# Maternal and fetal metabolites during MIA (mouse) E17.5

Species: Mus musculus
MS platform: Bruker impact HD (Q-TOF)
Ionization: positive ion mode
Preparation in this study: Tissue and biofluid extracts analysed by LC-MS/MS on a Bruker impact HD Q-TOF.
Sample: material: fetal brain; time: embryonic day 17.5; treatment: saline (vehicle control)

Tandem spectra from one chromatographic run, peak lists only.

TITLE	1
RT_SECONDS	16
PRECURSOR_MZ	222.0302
    86.095 [6%]
    104.108 [96%]
    105.110 [21%]
    162.961 [11%]
    203.038 [8%]
    222.033 [100%]

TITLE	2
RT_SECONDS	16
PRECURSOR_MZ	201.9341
    84.080 [9%]
    112.111 [7%]
    129.140 [17%]
    140.909 [4%]
    142.992 [7%]
    158.133 [4%]
    201.938 [100%]

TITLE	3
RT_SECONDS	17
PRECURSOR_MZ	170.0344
    111.078 [3%]
    147.021 [3%]
    152.026 [17%]
    152.081 [3%]
    153.066 [3%]
    154.099 [1%]
    170.036 [100%]

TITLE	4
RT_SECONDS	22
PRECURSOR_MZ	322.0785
    84.045 [53%]
    85.029 [11%]
    102.056 [38%]
    110.031 [11%]
    112.049 [11%]
    130.051 [44%]
    134.977 [9%]
    138.020 [20%]
    148.062 [55%]
    152.035 [13%]
    156.031 [10%]
    166.051 [31%]
    174.039 [24%]
    176.038 [35%]
    180.030 [16%]
    193.061 [13%]
    194.045 [100%]
    195.054 [11%]
    198.039 [13%]
    212.057 [94%]
    213.030 [8%]
    213.063 [19%]
    222.038 [27%]
    226.044 [10%]
    240.053 [23%]
    258.064 [75%]
    268.054 [8%]
    276.073 [49%]
    277.084 [9%]
    279.005 [15%]
    280.993 [8%]
    286.059 [46%]
    287.061 [20%]
    304.034 [9%]
    304.069 [61%]
    322.075 [51%]

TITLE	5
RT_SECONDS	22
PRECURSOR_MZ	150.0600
    87.025 [4%]
    94.962 [2%]
    102.051 [4%]
    102.100 [2%]
    103.060 [2%]
    104.053 [63%]
    106.032 [2%]
    106.047 [1%]
    110.015 [4%]
    120.962 [2%]
    128.026 [3%]
    128.990 [1%]
    131.055 [4%]
    133.034 [36%]
    134.033 [3%]
    147.021 [2%]
    148.049 [1%]
    150.059 [100%]

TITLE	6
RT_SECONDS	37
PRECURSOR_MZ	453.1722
    86.098 [23%]
    87.106 [5%]
    102.056 [5%]
    113.041 [4%]
    121.990 [5%]
    130.050 [15%]
    132.103 [83%]
    133.108 [6%]
    134.083 [6%]
    137.047 [7%]
    148.062 [12%]
    156.034 [6%]
    176.031 [8%]
    182.081 [7%]
    194.045 [18%]
    212.057 [19%]
    222.028 [7%]
    231.765 [5%]
    240.053 [17%]
    258.063 [9%]
    276.039 [6%]
    276.072 [15%]
    286.057 [14%]
    304.028 [7%]
    304.066 [19%]
    305.070 [10%]
    308.099 [4%]
    312.993 [4%]
    321.987 [7%]
    322.080 [100%]
    323.084 [8%]
    348.064 [4%]
    359.028 [8%]
    378.030 [6%]
    379.045 [5%]
    416.380 [5%]

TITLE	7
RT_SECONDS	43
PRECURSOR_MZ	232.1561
    85.028 [12%]
    137.046 [10%]
    157.993 [9%]
    162.970 [14%]
    164.989 [10%]
    173.085 [8%]
    176.976 [10%]
    180.978 [9%]
    185.983 [5%]
    204.003 [8%]
    207.951 [7%]
    208.886 [4%]
    208.969 [17%]
    209.017 [7%]
    209.951 [6%]
    232.153 [100%]

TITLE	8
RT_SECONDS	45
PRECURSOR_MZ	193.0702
    76.040 [6%]
    88.024 [5%]
    104.051 [4%]
    116.049 [4%]
    119.035 [9%]
    126.947 [6%]
    129.021 [6%]
    132.074 [8%]
    133.084 [6%]
    134.027 [5%]
    134.941 [6%]
    135.043 [6%]
    136.045 [6%]
    136.065 [22%]
    146.046 [6%]
    150.052 [6%]
    164.982 [6%]
    170.067 [100%]
    170.941 [4%]
    171.000 [7%]
    174.984 [6%]
    176.983 [4%]
    183.013 [5%]
    193.071 [25%]

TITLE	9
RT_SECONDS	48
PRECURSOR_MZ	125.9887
    84.961 [100%]
    88.020 [21%]
    93.021 [29%]
    99.002 [24%]
    101.031 [16%]
    115.027 [66%]
    124.036 [35%]

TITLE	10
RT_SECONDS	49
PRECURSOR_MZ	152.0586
    128.024 [5%]
    128.990 [3%]
    132.933 [3%]
    132.953 [3%]
    135.028 [3%]
    146.037 [5%]
    152.057 [100%]

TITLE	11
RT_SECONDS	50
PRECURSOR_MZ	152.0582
    89.059 [4%]
    97.993 [5%]
    132.956 [3%]
    134.011 [5%]
    134.046 [8%]
    135.032 [11%]
    141.054 [6%]
    146.040 [6%]
    147.001 [5%]
    152.060 [100%]

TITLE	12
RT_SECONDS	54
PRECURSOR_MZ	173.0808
    84.962 [21%]
    129.043 [7%]
    131.931 [10%]
    132.972 [10%]
    144.008 [12%]
    146.966 [6%]
    147.009 [5%]
    153.019 [7%]
    155.008 [5%]
    162.015 [7%]
    165.010 [17%]
    173.080 [100%]

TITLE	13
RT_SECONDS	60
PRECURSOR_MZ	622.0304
    197.985 [2%]
    206.969 [2%]
    212.924 [3%]
    231.064 [2%]
    243.944 [5%]
    245.944 [3%]
    266.990 [3%]
    267.949 [3%]
    269.944 [4%]
    274.935 [3%]
    275.965 [2%]
    287.946 [7%]
    289.942 [3%]
    290.923 [3%]
    309.963 [3%]
    311.956 [3%]
    312.934 [3%]
    329.960 [4%]
    331.955 [3%]
    348.945 [3%]
    351.958 [4%]
    354.930 [2%]
    393.978 [7%]
    394.071 [2%]
    412.993 [2%]
    413.976 [6%]
    432.917 [3%]
    433.946 [2%]
    476.005 [4%]
    477.985 [5%]
    496.006 [2%]
    540.006 [11%]
    557.883 [3%]
    558.017 [5%]
    592.006 [3%]
    622.033 [100%]

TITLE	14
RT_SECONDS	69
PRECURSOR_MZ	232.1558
    85.029 [30%]
    119.003 [5%]
    127.074 [6%]
    134.978 [4%]
    135.942 [7%]
    159.943 [4%]
    160.910 [6%]
    162.972 [17%]
    164.966 [4%]
    166.054 [6%]
    169.016 [6%]
    171.063 [6%]
    173.086 [4%]
    183.017 [3%]
    186.091 [4%]
    190.963 [6%]
    192.945 [4%]
    195.024 [5%]
    201.025 [4%]
    204.930 [3%]
    208.119 [8%]
    208.977 [11%]
    209.978 [10%]
    217.955 [3%]
    221.989 [3%]
    232.158 [100%]

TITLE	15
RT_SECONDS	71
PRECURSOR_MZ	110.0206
    87.004 [69%]
    88.026 [20%]
    96.010 [100%]
    97.011 [22%]
    99.016 [34%]
    99.950 [17%]
    110.024 [15%]

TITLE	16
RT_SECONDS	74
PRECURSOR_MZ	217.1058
    131.071 [11%]
    147.001 [10%]
    148.980 [8%]
    173.086 [10%]
    174.990 [10%]
    183.015 [13%]
    184.024 [9%]
    193.003 [12%]
    198.099 [5%]
    217.105 [100%]

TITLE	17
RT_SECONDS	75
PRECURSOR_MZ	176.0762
    86.994 [9%]
    87.025 [7%]
    87.993 [13%]
    100.991 [7%]
    102.988 [9%]
    113.038 [15%]
    113.962 [9%]
    114.982 [12%]
    129.976 [4%]
    130.056 [12%]
    138.979 [8%]
    149.020 [9%]
    151.019 [7%]
    151.940 [8%]
    157.045 [12%]
    159.048 [54%]
    165.015 [9%]
    167.022 [8%]
    167.954 [10%]
    176.073 [100%]

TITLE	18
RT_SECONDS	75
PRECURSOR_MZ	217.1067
    105.035 [10%]
    112.030 [10%]
    131.072 [8%]
    142.083 [9%]
    144.000 [13%]
    160.045 [4%]
    160.068 [9%]
    174.959 [6%]
    174.995 [9%]
    175.023 [11%]
    176.023 [10%]
    180.148 [6%]
    192.999 [5%]
    201.080 [14%]
    211.016 [8%]
    217.108 [100%]

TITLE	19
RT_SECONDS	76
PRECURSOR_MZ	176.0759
    85.065 [9%]
    87.027 [17%]
    103.075 [8%]
    106.085 [9%]
    115.036 [12%]
    119.039 [10%]
    124.992 [6%]
    130.067 [19%]
    130.882 [13%]
    131.069 [6%]
    132.063 [7%]
    133.929 [5%]
    133.987 [10%]
    134.057 [11%]
    135.004 [4%]
    135.025 [10%]
    142.018 [11%]
    143.049 [9%]
    145.992 [6%]
    148.047 [9%]
    148.116 [9%]
    151.934 [10%]
    153.022 [12%]
    153.984 [4%]
    154.827 [5%]
    159.047 [23%]
    160.043 [9%]
    160.945 [7%]
    164.983 [6%]
    165.014 [7%]
    171.997 [6%]
    176.073 [100%]

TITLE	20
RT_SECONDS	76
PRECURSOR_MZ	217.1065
    90.057 [10%]
    129.050 [7%]
    132.992 [4%]
    138.092 [6%]
    142.087 [4%]
    163.025 [4%]
    171.025 [4%]
    184.107 [7%]
    192.969 [3%]
    193.004 [10%]
    202.117 [6%]
    211.008 [7%]
    215.091 [8%]
    217.106 [100%]

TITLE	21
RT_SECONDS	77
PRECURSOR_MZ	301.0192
    84.118 [8%]
    108.069 [9%]
    132.111 [9%]
    150.081 [7%]
    152.058 [8%]
    157.146 [12%]
    175.037 [7%]
    177.021 [8%]
    183.121 [11%]
    185.084 [15%]
    186.094 [18%]
    195.105 [12%]
    200.039 [9%]
    202.019 [8%]
    202.900 [8%]
    204.027 [7%]
    213.031 [10%]
    221.061 [100%]
    222.067 [17%]
    223.057 [24%]
    223.980 [7%]
    231.989 [7%]
    236.086 [7%]
    242.103 [20%]
    244.170 [8%]
    248.078 [9%]
    256.895 [11%]
    257.976 [11%]
    263.008 [7%]
    276.078 [16%]
    279.033 [8%]
    279.064 [9%]
    289.988 [8%]
    293.991 [7%]
    295.045 [10%]
    301.015 [26%]

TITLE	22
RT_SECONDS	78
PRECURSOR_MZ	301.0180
    120.083 [7%]
    129.099 [4%]
    130.069 [6%]
    135.056 [5%]
    143.059 [5%]
    157.070 [5%]
    169.067 [11%]
    183.070 [7%]
    185.082 [22%]
    186.091 [45%]
    187.095 [12%]
    198.009 [4%]
    198.993 [4%]
    202.954 [6%]
    204.026 [10%]
    205.040 [6%]
    205.073 [4%]
    219.046 [12%]
    221.059 [100%]
    222.066 [25%]
    223.061 [26%]
    236.141 [8%]
    247.022 [7%]
    258.148 [7%]
    264.046 [7%]
    275.986 [5%]
    277.985 [6%]
    278.906 [4%]
    283.083 [7%]
    284.214 [7%]
    288.201 [8%]
    291.095 [11%]
    295.009 [5%]
    299.007 [11%]
    299.099 [7%]
    301.021 [37%]

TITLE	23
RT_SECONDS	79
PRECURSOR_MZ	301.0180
    110.074 [9%]
    134.050 [15%]
    137.059 [11%]
    162.008 [9%]
    175.038 [23%]
    182.005 [13%]
    185.033 [13%]
    185.080 [16%]
    186.090 [41%]
    197.105 [7%]
    202.920 [9%]
    204.039 [14%]
    213.001 [8%]
    214.068 [10%]
    220.045 [5%]
    221.058 [100%]
    222.062 [9%]
    223.059 [25%]
    224.070 [10%]
    227.103 [6%]
    257.972 [9%]
    258.163 [14%]
    271.190 [9%]
    275.948 [11%]
    275.988 [7%]
    277.009 [7%]
    277.233 [8%]
    293.997 [12%]
    294.036 [13%]
    298.218 [10%]
    299.005 [11%]
    299.173 [11%]
    299.209 [11%]

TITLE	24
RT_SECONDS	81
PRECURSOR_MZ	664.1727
    130.052 [4%]
    136.063 [5%]
    147.061 [6%]
    157.057 [3%]
    177.033 [15%]
    181.841 [5%]
    214.111 [3%]
    227.084 [4%]
    228.155 [5%]
    231.045 [9%]
    239.067 [3%]
    242.086 [4%]
    259.110 [4%]
    288.071 [8%]
    293.102 [10%]
    296.031 [3%]
    337.101 [3%]
    357.094 [5%]
    363.731 [4%]
    416.996 [4%]
    419.112 [4%]
    419.143 [4%]
    437.152 [44%]
    438.811 [3%]
    503.159 [8%]
    527.215 [3%]
    527.480 [6%]
    535.086 [5%]
    535.138 [11%]
    536.109 [4%]
    566.197 [44%]
    567.198 [14%]
    568.195 [5%]
    622.034 [4%]
    644.138 [4%]
    664.174 [100%]

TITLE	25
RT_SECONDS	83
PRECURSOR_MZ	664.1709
    110.028 [7%]
    114.036 [11%]
    177.034 [14%]
    191.027 [8%]
    214.130 [8%]
    231.047 [7%]
    257.066 [7%]
    258.094 [7%]
    261.136 [7%]
    282.081 [7%]
    285.210 [11%]
    344.901 [9%]
    352.228 [11%]
    352.980 [8%]
    374.073 [12%]
    385.007 [7%]
    424.757 [8%]
    437.155 [30%]
    440.227 [8%]
    444.122 [7%]
    455.732 [9%]
    459.138 [9%]
    460.112 [12%]
    473.851 [7%]
    484.788 [10%]
    512.488 [11%]
    530.958 [7%]
    535.123 [8%]
    566.205 [24%]
    567.184 [13%]
    568.194 [11%]
    570.643 [9%]
    651.346 [10%]
    653.202 [8%]
    662.331 [8%]
    664.173 [100%]

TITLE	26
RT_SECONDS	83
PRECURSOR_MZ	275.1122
    76.040 [2%]
    85.026 [2%]
    93.057 [3%]
    93.069 [3%]
    101.987 [3%]
    114.056 [3%]
    120.082 [3%]
    135.089 [3%]
    142.034 [3%]
    143.033 [3%]
    148.063 [4%]
    148.999 [3%]
    163.122 [3%]
    168.030 [6%]
    182.010 [4%]
    188.069 [3%]
    188.974 [4%]
    192.951 [3%]
    205.088 [3%]
    207.000 [3%]
    211.025 [3%]
    213.018 [3%]
    215.113 [3%]
    222.049 [3%]
    245.086 [3%]
    245.183 [5%]
    247.966 [2%]
    250.014 [5%]
    256.089 [4%]
    268.105 [7%]
    275.112 [100%]

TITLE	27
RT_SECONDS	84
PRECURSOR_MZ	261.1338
    84.034 [7%]
    132.012 [10%]
    132.107 [8%]
    193.043 [6%]
    195.968 [11%]
    203.147 [7%]
    214.984 [4%]
    237.031 [7%]
    239.041 [6%]
    248.897 [12%]
    252.049 [7%]
    261.130 [100%]

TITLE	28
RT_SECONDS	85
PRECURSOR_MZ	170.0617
    83.073 [7%]
    83.089 [10%]
    115.051 [5%]
    125.988 [8%]
    140.049 [10%]
    142.065 [18%]
    146.994 [7%]
    148.867 [5%]
    152.004 [5%]
    153.024 [7%]
    156.040 [7%]
    161.999 [7%]
    170.061 [100%]

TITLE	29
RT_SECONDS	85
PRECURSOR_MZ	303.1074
    86.096 [18%]
    111.040 [8%]
    113.967 [10%]
    129.106 [9%]
    131.015 [7%]
    131.079 [8%]
    132.101 [8%]
    141.104 [13%]
    148.046 [10%]
    149.047 [7%]
    169.133 [9%]
    170.067 [14%]
    183.115 [8%]
    185.169 [15%]
    188.071 [14%]
    189.122 [8%]
    195.111 [9%]
    201.043 [9%]
    203.009 [7%]
    205.101 [13%]
    206.068 [9%]
    214.014 [8%]
    221.070 [7%]
    230.040 [11%]
    233.040 [7%]
    238.274 [10%]
    240.992 [7%]
    269.137 [14%]
    275.979 [8%]
    277.041 [10%]
    278.987 [8%]
    285.050 [19%]
    285.998 [7%]
    286.142 [10%]
    287.995 [9%]
    303.106 [100%]

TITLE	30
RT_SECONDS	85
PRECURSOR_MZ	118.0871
    91.053 [17%]
    118.087 [100%]

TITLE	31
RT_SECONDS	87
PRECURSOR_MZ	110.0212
    87.007 [80%]
    94.993 [19%]
    96.013 [68%]
    99.014 [100%]
    99.950 [20%]
    104.036 [24%]
    105.016 [8%]
    106.016 [20%]
    110.023 [24%]

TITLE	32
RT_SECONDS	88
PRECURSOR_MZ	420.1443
    128.959 [6%]
    129.102 [11%]
    130.048 [9%]
    131.050 [19%]
    133.972 [8%]
    162.020 [10%]
    167.969 [7%]
    169.141 [6%]
    170.026 [6%]
    177.034 [57%]
    181.061 [6%]
    185.037 [10%]
    186.090 [7%]
    188.076 [6%]
    204.147 [7%]
    206.006 [6%]
    215.056 [7%]
    232.048 [7%]
    243.140 [8%]
    259.107 [7%]
    291.104 [11%]
    298.098 [6%]
    338.204 [7%]
    339.074 [6%]
    345.117 [12%]
    351.014 [7%]
    358.110 [6%]
    360.198 [6%]
    378.214 [6%]
    379.041 [7%]
    392.217 [7%]
    392.869 [6%]
    404.139 [8%]
    406.210 [6%]
    418.222 [7%]
    420.149 [100%]

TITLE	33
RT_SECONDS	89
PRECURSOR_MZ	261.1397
    84.045 [14%]
    86.095 [24%]
    87.046 [4%]
    130.057 [7%]
    132.101 [17%]
    158.085 [4%]
    175.091 [6%]
    198.115 [8%]
    214.934 [5%]
    218.013 [4%]
    226.061 [5%]
    228.142 [4%]
    234.012 [4%]
    244.121 [13%]
    261.139 [100%]

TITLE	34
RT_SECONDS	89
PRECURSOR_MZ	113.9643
    86.059 [29%]
    90.016 [56%]
    90.949 [100%]
    91.948 [26%]
    100.991 [38%]
    113.963 [56%]

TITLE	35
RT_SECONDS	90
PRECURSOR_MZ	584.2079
    102.029 [2%]
    147.054 [10%]
    149.074 [8%]
    177.033 [6%]
    181.064 [4%]
    184.097 [3%]
    185.040 [8%]
    199.071 [3%]
    231.046 [9%]
    254.062 [3%]
    259.112 [3%]
    274.069 [3%]
    277.122 [3%]
    292.935 [3%]
    298.164 [3%]
    325.099 [28%]
    326.103 [7%]
    327.095 [4%]
    379.107 [3%]
    380.108 [3%]
    391.104 [4%]
    405.016 [6%]
    429.166 [3%]
    435.207 [3%]
    436.127 [5%]
    454.136 [23%]
    455.158 [7%]
    485.860 [3%]
    502.292 [3%]
    509.177 [4%]
    511.238 [4%]
    518.518 [3%]
    528.178 [3%]
    566.194 [12%]
    569.535 [3%]
    584.210 [100%]

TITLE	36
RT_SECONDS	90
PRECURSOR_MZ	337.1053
    81.075 [9%]
    112.048 [8%]
    120.084 [34%]
    129.108 [9%]
    136.073 [9%]
    142.058 [12%]
    145.055 [15%]
    154.944 [6%]
    166.086 [25%]
    169.191 [7%]
    170.098 [11%]
    173.019 [10%]
    173.062 [20%]
    183.149 [7%]
    190.049 [11%]
    204.065 [10%]
    209.074 [12%]
    213.128 [9%]
    223.110 [8%]
    238.978 [7%]
    270.957 [8%]
    272.021 [13%]
    275.103 [5%]
    275.206 [8%]
    277.091 [7%]
    299.009 [7%]
    303.046 [8%]
    320.105 [7%]
    328.163 [12%]
    328.681 [10%]
    335.125 [10%]
    337.105 [100%]

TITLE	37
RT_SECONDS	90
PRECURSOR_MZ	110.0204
    87.004 [70%]
    88.006 [12%]
    95.013 [20%]
    96.010 [100%]
    99.017 [16%]
    100.024 [17%]

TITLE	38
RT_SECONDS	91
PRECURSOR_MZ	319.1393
    76.023 [4%]
    110.967 [4%]
    130.045 [5%]
    136.065 [9%]
    155.108 [4%]
    156.026 [4%]
    160.068 [4%]
    168.123 [4%]
    168.925 [4%]
    185.092 [5%]
    188.930 [4%]
    201.072 [5%]
    201.129 [3%]
    211.068 [3%]
    217.107 [6%]
    238.191 [4%]
    239.054 [5%]
    244.989 [4%]
    251.148 [3%]
    252.084 [4%]
    260.100 [4%]
    260.170 [5%]
    261.111 [3%]
    269.176 [5%]
    272.834 [3%]
    274.093 [3%]
    275.109 [3%]
    279.017 [4%]
    280.091 [5%]
    289.128 [3%]
    290.133 [3%]
    298.981 [5%]
    300.142 [7%]
    308.037 [4%]
    308.103 [4%]
    319.140 [100%]

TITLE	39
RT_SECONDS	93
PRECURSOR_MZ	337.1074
    86.098 [10%]
    119.081 [9%]
    131.069 [7%]
    145.060 [10%]
    153.058 [12%]
    174.136 [8%]
    176.112 [10%]
    179.961 [9%]
    185.022 [7%]
    190.964 [7%]
    203.014 [10%]
    205.139 [11%]
    206.093 [8%]
    221.036 [9%]
    221.105 [9%]
    224.983 [10%]
    231.097 [7%]
    240.966 [6%]
    247.024 [9%]
    247.984 [9%]
    248.148 [6%]
    249.068 [6%]
    255.158 [9%]
    268.907 [9%]
    280.184 [9%]
    300.020 [6%]
    300.170 [16%]
    303.060 [7%]
    305.078 [9%]
    307.004 [13%]
    307.075 [7%]
    307.993 [13%]
    313.056 [8%]
    321.110 [16%]
    335.105 [8%]
    337.106 [100%]

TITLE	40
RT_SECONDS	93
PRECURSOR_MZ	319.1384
    85.058 [6%]
    86.098 [9%]
    102.097 [10%]
    121.102 [5%]
    129.102 [8%]
    130.068 [6%]
    137.064 [5%]
    153.998 [6%]
    168.084 [9%]
    177.056 [7%]
    183.001 [7%]
    211.145 [7%]
    219.003 [9%]
    226.054 [5%]
    227.141 [5%]
    243.995 [7%]
    247.017 [5%]
    259.027 [6%]
    266.096 [5%]
    269.034 [5%]
    274.116 [10%]
    276.043 [5%]
    285.902 [10%]
    289.127 [9%]
    290.162 [4%]
    290.986 [7%]
    292.993 [8%]
    295.007 [9%]
    297.102 [5%]
    304.137 [6%]
    308.042 [6%]
    312.102 [5%]
    314.278 [11%]
    317.112 [5%]
    317.218 [8%]
    319.140 [100%]
